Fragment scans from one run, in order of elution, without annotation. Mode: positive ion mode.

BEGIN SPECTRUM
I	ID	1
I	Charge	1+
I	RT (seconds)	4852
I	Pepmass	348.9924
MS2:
294.912 : 999 | 143.811 : 891 | 215.084 : 846 | 144.976 : 797 | 91.026 : 761
166.081 : 743
END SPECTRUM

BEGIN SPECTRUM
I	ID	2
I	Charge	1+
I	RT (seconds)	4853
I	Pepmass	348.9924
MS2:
331.284 : 999 | 289.103 : 266 | 303.274 : 220 | 247.289 : 162 | 195.099 : 116
307.292 : 103 | 251.282 : 102 | 177.102 : 97 | 313.249 : 79 | 293.310 : 71
END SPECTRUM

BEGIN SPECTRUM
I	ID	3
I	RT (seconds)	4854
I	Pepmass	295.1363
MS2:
277.244 : 999 | 235.154 : 226 | 178.957 : 208 | 278.124 : 168 | 259.262 : 121
177.140 : 106 | 267.315 : 101 | 249.255 : 97 | 237.211 : 96 | 157.081 : 73
END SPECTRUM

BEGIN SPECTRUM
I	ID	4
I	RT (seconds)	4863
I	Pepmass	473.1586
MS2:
417.218 : 999 | 195.036 : 394 | 361.156 : 252 | 237.083 : 243 | 339.421 : 56
103.076 : 45 | 167.175 : 44 | 249.252 : 43 | 133.140 : 42 | 216.105 : 40
END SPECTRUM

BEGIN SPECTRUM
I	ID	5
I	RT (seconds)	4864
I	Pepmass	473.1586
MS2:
417.302 : 999 | 237.023 : 892 | 455.353 : 318 | 413.343 : 138 | 415.274 : 88
195.063 : 80 | 291.164 : 79 | 359.100 : 75 | 454.459 : 65 | 416.342 : 54
END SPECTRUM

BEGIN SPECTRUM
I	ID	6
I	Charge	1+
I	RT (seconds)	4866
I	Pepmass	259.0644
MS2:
241.179 : 999 | 242.298 : 628 | 217.101 : 397 | 199.155 : 321 | 201.113 : 313
156.892 : 299 | 156.159 : 276 | 158.986 : 227 | 215.200 : 218 | 181.033 : 209
END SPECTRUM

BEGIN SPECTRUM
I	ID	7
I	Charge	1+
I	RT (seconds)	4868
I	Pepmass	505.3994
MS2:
487.409 : 999 | 445.407 : 180 | 496.829 : 166 | 488.477 : 130 | 447.408 : 99
423.260 : 94 | 417.368 : 91 | 209.045 : 66 | 431.490 : 65 | 489.518 : 64
END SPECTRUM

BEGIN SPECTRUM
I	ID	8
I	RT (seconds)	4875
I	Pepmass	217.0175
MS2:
173.044 : 999 | 157.056 : 877 | 199.195 : 539 | 155.081 : 442 | 183.209 : 275
175.181 : 232 | 140.133 : 140 | 130.036 : 136 | 96.115 : 89 | 157.945 : 87
END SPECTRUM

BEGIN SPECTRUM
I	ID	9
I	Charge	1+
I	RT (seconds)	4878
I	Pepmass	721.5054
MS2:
661.664 : 999 | 703.722 : 984 | 184.000 : 963 | 663.550 : 502 | 704.543 : 443
580.745 : 376 | 685.814 : 332 | 639.351 : 303 | 597.639 : 283 | 688.717 : 270
END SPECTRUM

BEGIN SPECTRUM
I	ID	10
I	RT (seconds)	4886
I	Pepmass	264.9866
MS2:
222.977 : 999 | 223.978 : 813 | 264.987 : 753 | 224.979 : 272 | 221.993 : 69
247.242 : 50
END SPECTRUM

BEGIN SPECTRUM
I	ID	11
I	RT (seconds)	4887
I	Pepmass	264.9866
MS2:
247.311 : 999 | 149.066 : 140 | 223.041 : 103 | 246.236 : 98 | 219.204 : 96
151.169 : 91 | 221.156 : 89 | 229.260 : 85 | 195.063 : 82 | 205.132 : 72
END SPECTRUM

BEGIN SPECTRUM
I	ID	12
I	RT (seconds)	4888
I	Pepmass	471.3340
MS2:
471.334 : 999 | 330.176 : 182 | 329.172 : 82 | 331.180 : 24 | 389.127 : 18
186.939 : 17 | 185.017 : 16 | 309.006 : 15
END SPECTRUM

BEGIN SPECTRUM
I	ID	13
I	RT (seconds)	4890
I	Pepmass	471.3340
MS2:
453.279 : 999 | 397.262 : 382 | 413.266 : 296 | 411.305 : 271 | 383.343 : 267
454.276 : 231 | 387.116 : 179 | 353.101 : 167 | 386.314 : 160 | 412.444 : 156
END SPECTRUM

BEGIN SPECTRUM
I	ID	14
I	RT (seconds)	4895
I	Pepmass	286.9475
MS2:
104.992 : 999 | 177.067 : 284
END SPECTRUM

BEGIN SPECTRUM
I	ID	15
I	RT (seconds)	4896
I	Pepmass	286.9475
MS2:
269.156 : 999 | 104.983 : 794 | 227.178 : 454 | 270.230 : 357 | 229.063 : 284
205.001 : 227 | 268.277 : 218 | 169.089 : 211 | 155.037 : 206 | 251.091 : 197
END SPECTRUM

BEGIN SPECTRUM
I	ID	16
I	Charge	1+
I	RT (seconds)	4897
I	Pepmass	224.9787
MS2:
207.225 : 999 | 183.064 : 249 | 165.170 : 175 | 184.137 : 153 | 151.084 : 133
179.162 : 106 | 143.135 : 96 | 197.201 : 88 | 137.129 : 83 | 149.088 : 68
END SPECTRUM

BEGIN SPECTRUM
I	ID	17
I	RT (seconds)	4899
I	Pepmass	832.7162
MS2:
183.984 : 999 | 814.687 : 119 | 773.647 : 76 | 355.109 : 62 | 774.671 : 59
815.673 : 47 | 747.701 : 44 | 772.765 : 42
END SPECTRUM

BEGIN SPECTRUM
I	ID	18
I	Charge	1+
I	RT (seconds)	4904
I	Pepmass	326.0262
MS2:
308.250 : 999 | 266.136 : 566 | 267.104 : 294 | 307.256 : 236 | 309.320 : 227
268.157 : 215 | 273.240 : 140 | 283.195 : 78 | 263.025 : 74 | 280.202 : 72
END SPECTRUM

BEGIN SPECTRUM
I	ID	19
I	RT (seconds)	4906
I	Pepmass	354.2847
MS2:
102.985 : 999 | 175.044 : 743 | 337.293 : 369 | 336.324 : 186 | 295.174 : 54
170.152 : 54
END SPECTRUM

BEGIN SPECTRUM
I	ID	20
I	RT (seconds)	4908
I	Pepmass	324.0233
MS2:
306.240 : 999 | 305.344 : 745 | 265.084 : 659 | 239.117 : 360 | 307.292 : 326
296.369 : 301 | 208.012 : 278 | 137.147 : 234 | 267.149 : 209 | 209.140 : 158
END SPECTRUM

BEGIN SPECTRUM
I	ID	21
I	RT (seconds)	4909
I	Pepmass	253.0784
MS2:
235.173 : 999 | 211.013 : 739 | 192.956 : 642 | 169.007 : 147 | 195.107 : 87
197.193 : 77 | 123.124 : 70 | 210.186 : 64 | 207.201 : 52 | 236.236 : 51
END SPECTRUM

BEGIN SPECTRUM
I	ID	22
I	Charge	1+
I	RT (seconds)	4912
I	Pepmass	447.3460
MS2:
289.076 : 999 | 141.010 : 826 | 307.126 : 324 | 85.027 : 215 | 99.018 : 209
148.922 : 90 | 429.443 : 44
END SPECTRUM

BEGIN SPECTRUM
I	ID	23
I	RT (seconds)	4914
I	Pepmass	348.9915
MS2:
331.239 : 999 | 332.150 : 239 | 137.124 : 206 | 291.045 : 191 | 289.102 : 177
313.213 : 157 | 266.917 : 121 | 247.176 : 114 | 307.237 : 113 | 305.303 : 102
END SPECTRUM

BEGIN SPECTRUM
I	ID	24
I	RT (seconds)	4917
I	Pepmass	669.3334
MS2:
651.630 : 999 | 611.073 : 747 | 652.454 : 504 | 283.319 : 491 | 295.265 : 400
650.827 : 353 | 311.316 : 310 | 339.975 : 286 | 584.233 : 223 | 609.534 : 222
END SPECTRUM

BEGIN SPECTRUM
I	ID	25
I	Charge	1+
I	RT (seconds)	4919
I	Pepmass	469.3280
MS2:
329.178 : 999 | 451.460 : 355 | 409.384 : 192 | 330.401 : 121 | 450.705 : 109
452.402 : 103 | 387.276 : 92 | 411.322 : 90 | 460.344 : 78 | 337.290 : 73
END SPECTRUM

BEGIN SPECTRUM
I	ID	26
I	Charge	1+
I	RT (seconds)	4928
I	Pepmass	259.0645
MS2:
241.212 : 999 | 217.133 : 579 | 213.073 : 264 | 200.071 : 195 | 199.035 : 169
156.906 : 125 | 185.031 : 102 | 162.969 : 94 | 115.043 : 68 | 189.165 : 54
END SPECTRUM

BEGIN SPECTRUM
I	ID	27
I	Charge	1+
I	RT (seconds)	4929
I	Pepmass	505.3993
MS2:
487.472 : 999 | 496.815 : 327 | 445.352 : 288 | 488.569 : 191 | 447.354 : 175
469.448 : 143 | 497.518 : 132 | 417.321 : 110 | 307.192 : 94 | 431.461 : 93
END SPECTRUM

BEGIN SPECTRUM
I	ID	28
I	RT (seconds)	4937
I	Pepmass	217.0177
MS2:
199.166 : 999 | 157.132 : 999 | 173.048 : 694 | 155.040 : 623 | 143.015 : 331
111.119 : 210 | 129.132 : 185 | 175.030 : 168 | 200.102 : 162 | 171.116 : 130
END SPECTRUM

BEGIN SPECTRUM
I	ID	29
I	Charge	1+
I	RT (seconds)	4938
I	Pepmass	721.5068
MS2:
703.641 : 999 | 183.965 : 899 | 661.764 : 506 | 663.711 : 398 | 661.109 : 377
623.542 : 281 | 397.323 : 270 | 685.835 : 266 | 639.615 : 261 | 580.557 : 226
END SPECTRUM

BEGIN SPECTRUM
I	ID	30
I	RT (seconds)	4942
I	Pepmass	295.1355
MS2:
277.281 : 999 | 237.168 : 224 | 221.271 : 170 | 278.312 : 167 | 235.168 : 151
239.242 : 125 | 137.088 : 109 | 179.228 : 77 | 267.281 : 70 | 123.094 : 69
END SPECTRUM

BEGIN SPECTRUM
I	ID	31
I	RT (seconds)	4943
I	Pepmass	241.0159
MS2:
223.212 : 999 | 181.077 : 852 | 182.030 : 731 | 195.159 : 172 | 183.080 : 93
224.265 : 74 | 199.116 : 67 | 99.122 : 57 | 177.182 : 54 | 111.141 : 52
END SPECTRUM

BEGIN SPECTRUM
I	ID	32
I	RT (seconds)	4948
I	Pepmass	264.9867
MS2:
222.977 : 999 | 223.978 : 724 | 264.987 : 719 | 224.979 : 257 | 221.992 : 60
247.242 : 50
END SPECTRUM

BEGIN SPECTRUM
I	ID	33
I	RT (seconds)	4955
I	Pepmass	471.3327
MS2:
453.469 : 999 | 411.379 : 732 | 271.286 : 625 | 397.400 : 603 | 386.135 : 553
413.325 : 489 | 339.314 : 385 | 389.462 : 327 | 361.162 : 322 | 330.225 : 290
END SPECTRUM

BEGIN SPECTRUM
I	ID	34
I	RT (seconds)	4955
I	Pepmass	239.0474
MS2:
197.041 : 999 | 179.027 : 642 | 138.000 : 536 | 116.968 : 485 | 196.039 : 456
180.995 : 331 | 162.000 : 275 | 182.154 : 256 | 117.971 : 195 | 195.036 : 107
END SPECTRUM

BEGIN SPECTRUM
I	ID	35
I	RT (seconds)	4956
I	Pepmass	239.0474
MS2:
179.080 : 999 | 221.215 : 991 | 197.049 : 509 | 196.171 : 183 | 222.159 : 171
203.188 : 128 | 181.131 : 103 | 133.093 : 85 | 163.167 : 75 | 195.133 : 75
END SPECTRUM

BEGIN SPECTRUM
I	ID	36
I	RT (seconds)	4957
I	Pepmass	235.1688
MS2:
192.968 : 999 | 217.097 : 841 | 190.979 : 269 | 189.158 : 196 | 217.965 : 148
193.996 : 109 | 175.038 : 93 | 124.134 : 67 | 112.942 : 67 | 124.957 : 66
END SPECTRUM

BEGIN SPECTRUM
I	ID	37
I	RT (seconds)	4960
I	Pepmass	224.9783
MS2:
207.154 : 999 | 123.116 : 279 | 183.967 : 219 | 165.059 : 215 | 208.196 : 153
168.164 : 125 | 183.027 : 96 | 182.098 : 77 | 197.100 : 65 | 206.006 : 51
END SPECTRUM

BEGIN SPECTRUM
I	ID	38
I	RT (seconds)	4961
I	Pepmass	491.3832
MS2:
473.505 : 999 | 431.299 : 436 | 433.258 : 194 | 409.106 : 163 | 406.389 : 142
417.350 : 138 | 474.349 : 133 | 407.086 : 126 | 475.414 : 116 | 455.442 : 110
END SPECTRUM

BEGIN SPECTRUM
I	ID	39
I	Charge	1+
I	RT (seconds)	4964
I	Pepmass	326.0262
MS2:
266.989 : 999 | 266.005 : 412 | 224.979 : 357
END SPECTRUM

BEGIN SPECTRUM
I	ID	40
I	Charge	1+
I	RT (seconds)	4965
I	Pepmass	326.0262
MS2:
308.250 : 999 | 266.074 : 624 | 309.231 : 364 | 267.128 : 293 | 307.339 : 214
291.209 : 170 | 280.196 : 152 | 251.117 : 126 | 183.056 : 90 | 284.275 : 90
END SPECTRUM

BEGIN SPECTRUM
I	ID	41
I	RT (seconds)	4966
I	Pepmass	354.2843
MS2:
103.003 : 999 | 175.014 : 597 | 336.192 : 264 | 337.276 : 250 | 318.317 : 56
294.190 : 42
END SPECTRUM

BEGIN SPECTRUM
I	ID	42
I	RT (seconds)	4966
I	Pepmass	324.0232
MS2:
264.987 : 999 | 264.003 : 431 | 222.977 : 183 | 239.000 : 48
END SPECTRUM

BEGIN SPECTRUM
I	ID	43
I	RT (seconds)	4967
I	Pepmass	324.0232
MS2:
306.319 : 999 | 264.032 : 734 | 265.013 : 586 | 180.069 : 347 | 307.168 : 341
278.218 : 334 | 263.305 : 329 | 239.011 : 312 | 265.972 : 283 | 153.011 : 162
END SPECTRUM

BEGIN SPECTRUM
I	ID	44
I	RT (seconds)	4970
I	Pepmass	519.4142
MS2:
501.528 : 999 | 459.255 : 230 | 457.333 : 169 | 461.232 : 165 | 431.411 : 138
502.415 : 131 | 445.345 : 120 | 351.103 : 99 | 510.804 : 96 | 476.689 : 92
END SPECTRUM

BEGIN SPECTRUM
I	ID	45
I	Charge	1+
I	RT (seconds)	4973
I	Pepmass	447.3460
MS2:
289.078 : 999 | 141.035 : 793 | 307.178 : 357 | 85.038 : 227 | 99.069 : 193
148.926 : 74 | 429.495 : 40
END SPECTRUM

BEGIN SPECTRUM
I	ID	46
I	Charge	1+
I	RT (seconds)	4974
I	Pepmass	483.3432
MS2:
483.350 : 999 | 465.442 : 757 | 475.001 : 452 | 423.271 : 392 | 425.276 : 371
466.349 : 328 | 295.203 : 146 | 401.102 : 123 | 351.262 : 111 | 343.283 : 109
END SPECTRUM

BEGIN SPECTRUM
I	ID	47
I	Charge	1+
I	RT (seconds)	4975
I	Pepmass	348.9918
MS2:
331.369 : 999 | 267.090 : 234 | 317.280 : 98 | 289.209 : 93 | 253.067 : 87
179.949 : 83 | 261.227 : 67 | 332.266 : 67 | 123.026 : 62 | 291.196 : 59
END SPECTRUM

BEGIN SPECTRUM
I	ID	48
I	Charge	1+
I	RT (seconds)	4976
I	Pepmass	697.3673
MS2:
599.610 : 999 | 679.609 : 929 | 311.331 : 860 | 680.447 : 813 | 678.524 : 804
323.222 : 611 | 577.593 : 475 | 612.604 : 345 | 573.508 : 304 | 638.593 : 279
END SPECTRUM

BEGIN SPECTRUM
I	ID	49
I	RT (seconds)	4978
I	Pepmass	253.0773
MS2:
211.013 : 999 | 235.153 : 983 | 193.046 : 864 | 217.237 : 213 | 196.178 : 187
195.101 : 183 | 207.262 : 151 | 175.024 : 113 | 236.224 : 85 | 123.082 : 84
END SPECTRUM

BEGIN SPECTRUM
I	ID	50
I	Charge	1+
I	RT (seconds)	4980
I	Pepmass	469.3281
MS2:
329.205 : 999 | 451.396 : 389 | 409.314 : 207 | 330.176 : 127 | 450.474 : 86
381.134 : 82 | 384.241 : 82 | 452.250 : 77 | 410.344 : 74 | 411.225 : 70
END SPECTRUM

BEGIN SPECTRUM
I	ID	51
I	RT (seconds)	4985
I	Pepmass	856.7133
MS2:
183.973 : 999 | 797.844 : 567 | 599.645 : 444 | 600.588 : 364 | 796.786 : 277
573.627 : 217 | 771.543 : 204 | 838.974 : 154 | 769.460 : 114 | 572.926 : 110
END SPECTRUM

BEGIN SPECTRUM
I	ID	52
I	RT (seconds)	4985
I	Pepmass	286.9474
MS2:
104.992 : 999 | 177.068 : 389 | 205.045 : 71 | 224.967 : 54
END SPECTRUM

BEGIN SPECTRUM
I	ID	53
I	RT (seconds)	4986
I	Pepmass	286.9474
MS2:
269.300 : 999 | 105.011 : 676 | 270.143 : 500 | 227.091 : 284 | 245.027 : 217
155.143 : 199 | 246.032 : 180 | 228.104 : 159 | 251.266 : 149 | 157.104 : 112
END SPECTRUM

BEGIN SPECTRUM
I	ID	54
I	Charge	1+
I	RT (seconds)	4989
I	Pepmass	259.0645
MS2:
241.227 : 999 | 217.075 : 500 | 242.268 : 291 | 129.144 : 286 | 173.110 : 224
171.034 : 176 | 177.145 : 167 | 147.093 : 166 | 157.015 : 144 | 169.100 : 130
END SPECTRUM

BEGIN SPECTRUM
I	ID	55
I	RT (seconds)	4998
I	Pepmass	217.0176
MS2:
157.154 : 999 | 199.207 : 506 | 173.107 : 405 | 155.161 : 398 | 158.022 : 189
200.132 : 98 | 175.015 : 74 | 185.223 : 67 | 151.102 : 58 | 166.105 : 52
END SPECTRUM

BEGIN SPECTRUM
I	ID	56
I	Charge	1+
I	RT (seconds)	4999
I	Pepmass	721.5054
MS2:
661.341 : 999 | 703.778 : 917 | 184.004 : 655 | 639.532 : 512 | 663.554 : 417
702.807 : 408 | 704.850 : 340 | 636.283 : 281 | 690.264 : 256 | 454.512 : 210
END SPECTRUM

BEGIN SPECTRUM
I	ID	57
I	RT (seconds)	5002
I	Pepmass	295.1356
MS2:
138.000 : 999 | 207.100 : 879 | 179.026 : 683 | 277.201 : 666 | 178.973 : 662
237.108 : 641 | 180.915 : 573 | 235.128 : 527 | 277.135 : 503 | 149.131 : 427
END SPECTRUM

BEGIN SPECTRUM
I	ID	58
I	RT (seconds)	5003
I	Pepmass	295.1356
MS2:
277.265 : 999 | 237.177 : 245 | 235.160 : 162 | 259.165 : 162 | 179.043 : 136
278.095 : 100 | 123.058 : 99 | 249.247 : 96 | 221.153 : 95 | 159.131 : 92
END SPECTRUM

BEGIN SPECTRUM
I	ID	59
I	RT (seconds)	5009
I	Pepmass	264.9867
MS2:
222.977 : 999 | 264.987 : 810 | 223.978 : 792 | 224.979 : 251 | 221.993 : 66
247.242 : 53
END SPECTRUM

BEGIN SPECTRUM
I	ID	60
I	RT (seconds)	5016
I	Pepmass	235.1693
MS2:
193.101 : 999 | 217.237 : 827 | 189.129 : 164 | 177.200 : 138 | 123.082 : 78
124.148 : 55 | 174.909 : 52 | 179.114 : 44 | 194.092 : 42
END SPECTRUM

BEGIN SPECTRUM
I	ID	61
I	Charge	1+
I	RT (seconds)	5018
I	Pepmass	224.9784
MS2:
207.138 : 999 | 123.080 : 219 | 183.177 : 187 | 189.171 : 87 | 183.957 : 85
208.165 : 73 | 165.090 : 71 | 182.205 : 71 | 168.165 : 61 | 111.082 : 53
END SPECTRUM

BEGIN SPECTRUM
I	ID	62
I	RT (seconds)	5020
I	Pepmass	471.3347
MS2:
453.493 : 999 | 454.438 : 580 | 383.259 : 421 | 386.412 : 361 | 411.358 : 296
413.303 : 295 | 270.295 : 277 | 309.257 : 216 | 387.424 : 213 | 271.316 : 172
END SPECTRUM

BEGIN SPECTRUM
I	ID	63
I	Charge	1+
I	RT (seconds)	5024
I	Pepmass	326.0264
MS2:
308.248 : 999 | 266.022 : 534 | 267.179 : 404 | 309.164 : 397 | 307.205 : 322
253.299 : 135 | 280.336 : 121 | 290.324 : 98 | 170.148 : 81 | 273.216 : 79
END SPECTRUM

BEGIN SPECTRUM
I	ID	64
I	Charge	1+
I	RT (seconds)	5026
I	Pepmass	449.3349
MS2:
431.482 : 999 | 291.215 : 348 | 290.273 : 339 | 389.348 : 307 | 141.015 : 270
142.092 : 268 | 432.908 : 192 | 309.209 : 152 | 391.346 : 138 | 308.268 : 126
END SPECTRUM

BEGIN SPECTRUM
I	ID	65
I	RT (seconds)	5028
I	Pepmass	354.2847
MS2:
102.992 : 999 | 175.080 : 563 | 337.314 : 311 | 336.277 : 191
END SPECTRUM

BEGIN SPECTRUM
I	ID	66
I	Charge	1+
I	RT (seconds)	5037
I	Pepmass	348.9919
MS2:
289.268 : 999 | 321.278 : 548 | 267.018 : 365 | 247.216 : 303 | 264.241 : 260
148.908 : 244 | 209.177 : 238 | 195.201 : 218 | 291.234 : 180 | 307.179 : 161
END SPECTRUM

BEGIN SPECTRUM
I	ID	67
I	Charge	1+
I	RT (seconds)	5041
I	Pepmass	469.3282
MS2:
329.177 : 999 | 451.404 : 340 | 409.347 : 245 | 452.454 : 115 | 330.254 : 93
411.227 : 77 | 381.324 : 69 | 387.275 : 62 | 450.680 : 62
END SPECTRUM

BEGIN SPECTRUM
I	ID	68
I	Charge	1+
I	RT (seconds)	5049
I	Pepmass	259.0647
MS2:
217.103 : 999 | 241.210 : 857 | 203.250 : 209 | 177.097 : 198 | 242.201 : 196
213.011 : 192 | 201.117 : 145 | 198.128 : 111 | 175.085 : 108 | 129.085 : 91
END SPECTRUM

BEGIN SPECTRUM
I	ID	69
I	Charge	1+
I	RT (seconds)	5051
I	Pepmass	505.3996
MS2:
487.517 : 999 | 497.084 : 467 | 445.388 : 280 | 488.443 : 200 | 447.337 : 198
469.285 : 157 | 420.192 : 142 | 423.294 : 131 | 417.384 : 87 | 443.366 : 72
END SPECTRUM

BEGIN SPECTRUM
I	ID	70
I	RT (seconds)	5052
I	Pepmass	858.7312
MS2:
183.972 : 999 | 840.876 : 92 | 823.798 : 73 | 799.667 : 70 | 594.695 : 68
601.524 : 61 | 573.576 : 57 | 574.698 : 55 | 798.835 : 52 | 800.880 : 50
END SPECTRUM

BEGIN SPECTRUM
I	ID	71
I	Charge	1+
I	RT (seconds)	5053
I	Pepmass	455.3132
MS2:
437.322 : 999 | 455.320 : 897 | 395.337 : 494 | 438.317 : 463 | 397.239 : 295
209.068 : 289 | 372.918 : 288 | 325.116 : 223 | 396.094 : 166 | 381.236 : 147
END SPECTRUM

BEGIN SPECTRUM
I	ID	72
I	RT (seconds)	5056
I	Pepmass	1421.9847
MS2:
1374.528 : 999 | 848.202 : 383 | 1358.515 : 348 | 1362.303 : 344 | 831.531 : 340
1360.710 : 338 | 1361.629 : 338 | 1179.229 : 317 | 1395.676 : 298 | 1069.113 : 281
END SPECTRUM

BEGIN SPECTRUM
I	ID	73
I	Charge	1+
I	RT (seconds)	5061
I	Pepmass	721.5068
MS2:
661.710 : 999 | 702.885 : 527 | 703.815 : 522 | 184.012 : 493 | 660.980 : 407
685.613 : 377 | 469.409 : 376 | 597.706 : 368 | 663.082 : 336 | 639.469 : 236
END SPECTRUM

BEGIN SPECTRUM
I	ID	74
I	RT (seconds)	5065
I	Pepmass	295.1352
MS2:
277.237 : 999 | 259.160 : 170 | 235.091 : 164 | 237.088 : 110 | 139.079 : 89
167.111 : 85 | 278.218 : 78 | 253.215 : 71 | 209.145 : 66 | 267.189 : 62
END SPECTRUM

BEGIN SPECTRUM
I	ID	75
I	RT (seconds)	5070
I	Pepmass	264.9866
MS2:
222.977 : 999 | 264.987 : 800 | 223.978 : 720 | 224.979 : 267 | 221.992 : 56
247.243 : 40
END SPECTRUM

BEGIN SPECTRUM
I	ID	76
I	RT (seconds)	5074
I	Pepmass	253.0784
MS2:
210.950 : 999 | 235.204 : 852 | 192.918 : 733 | 195.082 : 166 | 196.144 : 126
150.927 : 100 | 168.982 : 86 | 236.080 : 79 | 177.095 : 68 | 217.249 : 58
END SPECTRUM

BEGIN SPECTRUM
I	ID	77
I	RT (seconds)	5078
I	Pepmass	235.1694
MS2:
192.959 : 999 | 217.198 : 738 | 175.092 : 199 | 218.047 : 115 | 195.186 : 93
123.066 : 78 | 191.176 : 75 | 145.022 : 69 | 165.206 : 52 | 133.041 : 50
END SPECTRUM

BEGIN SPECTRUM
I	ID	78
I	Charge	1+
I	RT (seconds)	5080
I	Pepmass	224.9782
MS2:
207.087 : 999 | 179.195 : 270 | 183.119 : 206 | 151.013 : 165 | 169.087 : 139
189.195 : 124 | 208.126 : 100 | 168.182 : 97 | 182.190 : 89 | 165.095 : 80
END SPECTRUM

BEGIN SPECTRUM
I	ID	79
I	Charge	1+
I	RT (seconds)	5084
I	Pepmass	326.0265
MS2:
266.989 : 999 | 266.005 : 410 | 224.979 : 337
END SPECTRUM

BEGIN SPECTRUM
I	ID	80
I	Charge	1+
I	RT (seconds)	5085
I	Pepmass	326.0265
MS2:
308.222 : 999 | 266.132 : 778 | 309.227 : 689 | 267.153 : 499 | 290.256 : 411
284.334 : 195 | 241.151 : 171 | 123.105 : 153 | 291.305 : 140 | 318.215 : 128
END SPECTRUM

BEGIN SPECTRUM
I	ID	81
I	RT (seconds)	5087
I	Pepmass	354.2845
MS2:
103.028 : 999 | 175.081 : 543 | 337.368 : 295 | 336.291 : 227
END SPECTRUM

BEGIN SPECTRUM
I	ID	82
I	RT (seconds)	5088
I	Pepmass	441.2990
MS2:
423.391 : 999 | 381.299 : 531 | 383.324 : 276 | 315.192 : 258 | 279.100 : 156
359.035 : 149 | 424.384 : 130 | 367.267 : 110 | 357.162 : 107 | 382.296 : 106
END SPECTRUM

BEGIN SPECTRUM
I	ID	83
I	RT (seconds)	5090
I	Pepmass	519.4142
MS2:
501.521 : 999 | 459.304 : 407 | 460.932 : 122 | 435.085 : 98 | 433.766 : 98
510.918 : 95 | 483.425 : 79 | 393.374 : 60 | 432.455 : 56 | 331.249 : 52
END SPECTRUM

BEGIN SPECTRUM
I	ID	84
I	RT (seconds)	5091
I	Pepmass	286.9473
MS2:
104.992 : 999 | 177.068 : 300
END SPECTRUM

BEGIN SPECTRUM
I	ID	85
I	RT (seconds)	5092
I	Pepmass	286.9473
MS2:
269.237 : 999 | 205.126 : 290 | 105.007 : 274 | 268.240 : 210 | 270.164 : 182
135.127 : 111 | 245.251 : 111 | 227.166 : 106 | 201.192 : 75 | 161.182 : 74
END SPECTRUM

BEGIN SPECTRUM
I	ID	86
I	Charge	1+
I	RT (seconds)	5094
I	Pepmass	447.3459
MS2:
289.104 : 999 | 141.066 : 739 | 307.209 : 331 | 85.030 : 223 | 99.039 : 193
148.974 : 78 | 429.527 : 42
END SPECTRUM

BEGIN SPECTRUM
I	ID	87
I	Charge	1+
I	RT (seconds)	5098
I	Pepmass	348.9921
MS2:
331.246 : 999 | 267.047 : 127 | 205.138 : 118 | 313.304 : 106 | 247.118 : 99
332.217 : 96 | 303.333 : 85 | 277.275 : 84 | 129.043 : 67 | 211.191 : 62
END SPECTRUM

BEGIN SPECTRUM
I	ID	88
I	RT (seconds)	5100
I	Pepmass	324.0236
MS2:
306.254 : 999 | 264.153 : 347 | 265.210 : 298 | 305.349 : 254 | 288.282 : 162
239.136 : 149 | 224.256 : 139 | 296.287 : 137 | 289.300 : 127 | 180.184 : 125
END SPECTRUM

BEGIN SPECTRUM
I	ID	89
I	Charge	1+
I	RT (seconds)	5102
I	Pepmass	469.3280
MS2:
469.328 : 999 | 329.146 : 252 | 451.450 : 102 | 409.352 : 57 | 387.189 : 31
450.717 : 26 | 395.321 : 25 | 330.193 : 22 | 170.895 : 20 | 337.162 : 19
END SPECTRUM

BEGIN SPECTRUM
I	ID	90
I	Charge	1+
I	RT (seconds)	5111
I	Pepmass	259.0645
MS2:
241.985 : 999 | 217.112 : 260 | 214.863 : 176 | 177.063 : 171 | 129.017 : 128
115.009 : 101 | 229.110 : 82 | 223.926 : 79 | 183.178 : 76 | 199.180 : 74
END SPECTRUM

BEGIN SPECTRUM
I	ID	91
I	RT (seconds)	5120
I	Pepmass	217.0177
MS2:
157.106 : 999 | 173.136 : 951 | 155.137 : 759 | 199.125 : 401 | 174.977 : 336
157.997 : 195 | 140.169 : 186 | 131.029 : 168 | 183.183 : 160 | 129.960 : 148
END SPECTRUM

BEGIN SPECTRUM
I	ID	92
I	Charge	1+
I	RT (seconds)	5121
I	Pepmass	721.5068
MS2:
703.724 : 999 | 661.446 : 773 | 663.629 : 348 | 637.252 : 267 | 183.949 : 240
704.601 : 205 | 702.541 : 196 | 575.317 : 187 | 639.217 : 177 | 595.623 : 168
END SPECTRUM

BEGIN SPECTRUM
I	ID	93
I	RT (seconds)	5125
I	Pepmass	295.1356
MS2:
277.219 : 999 | 259.320 : 226 | 235.207 : 156 | 237.128 : 125 | 239.286 : 92
179.102 : 86 | 123.084 : 64 | 278.196 : 58 | 221.172 : 51 | 267.191 : 50
END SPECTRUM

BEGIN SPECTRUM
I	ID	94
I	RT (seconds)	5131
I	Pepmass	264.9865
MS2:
222.977 : 999 | 223.978 : 779 | 264.987 : 753 | 224.979 : 266 | 221.992 : 62
247.243 : 44
END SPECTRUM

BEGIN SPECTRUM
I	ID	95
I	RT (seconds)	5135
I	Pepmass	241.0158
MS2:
180.986 : 999 | 223.129 : 963 | 181.901 : 618 | 183.118 : 167 | 205.151 : 136
169.074 : 92 | 167.090 : 80 | 222.183 : 73 | 224.055 : 69 | 195.144 : 64
END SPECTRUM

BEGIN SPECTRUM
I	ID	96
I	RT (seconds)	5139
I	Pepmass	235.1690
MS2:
193.008 : 999 | 217.200 : 707 | 207.128 : 132 | 175.160 : 108 | 177.184 : 102
113.084 : 99 | 218.163 : 87 | 194.035 : 80 | 176.091 : 79 | 156.993 : 79
END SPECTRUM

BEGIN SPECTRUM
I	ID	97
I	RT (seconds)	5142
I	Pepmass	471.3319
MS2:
453.453 : 999 | 411.252 : 572 | 330.199 : 325 | 339.228 : 305 | 413.356 : 299
271.260 : 270 | 331.230 : 265 | 383.295 : 248 | 397.380 : 225 | 454.429 : 221
END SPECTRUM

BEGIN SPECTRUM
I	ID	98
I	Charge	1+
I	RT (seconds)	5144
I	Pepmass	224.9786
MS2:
207.088 : 999 | 179.153 : 198 | 165.040 : 176 | 208.211 : 110 | 124.145 : 108
183.167 : 100 | 189.079 : 87 | 151.079 : 71 | 184.041 : 66 | 149.110 : 54
END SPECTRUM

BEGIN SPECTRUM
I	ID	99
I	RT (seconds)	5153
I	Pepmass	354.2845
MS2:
103.015 : 999 | 175.073 : 643 | 337.294 : 355 | 294.049 : 46
END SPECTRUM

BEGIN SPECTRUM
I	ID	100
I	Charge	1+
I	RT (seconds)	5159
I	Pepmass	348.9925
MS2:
331.297 : 999 | 303.362 : 274 | 267.060 : 179 | 330.319 : 111 | 247.005 : 107
289.180 : 105 | 321.328 : 97 | 123.021 : 81 | 167.019 : 74 | 135.999 : 73
END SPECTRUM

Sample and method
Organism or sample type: Homo sapiens
Mass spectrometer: LTQ Orbitrap Velos
Study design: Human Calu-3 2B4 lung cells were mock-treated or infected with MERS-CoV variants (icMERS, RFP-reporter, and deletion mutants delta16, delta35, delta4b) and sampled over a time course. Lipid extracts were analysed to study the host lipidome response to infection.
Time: 0 hours
Method: lipidomics, positive mode
Material: Calu-3 2B4 cells
Treatment: mock infection
Title: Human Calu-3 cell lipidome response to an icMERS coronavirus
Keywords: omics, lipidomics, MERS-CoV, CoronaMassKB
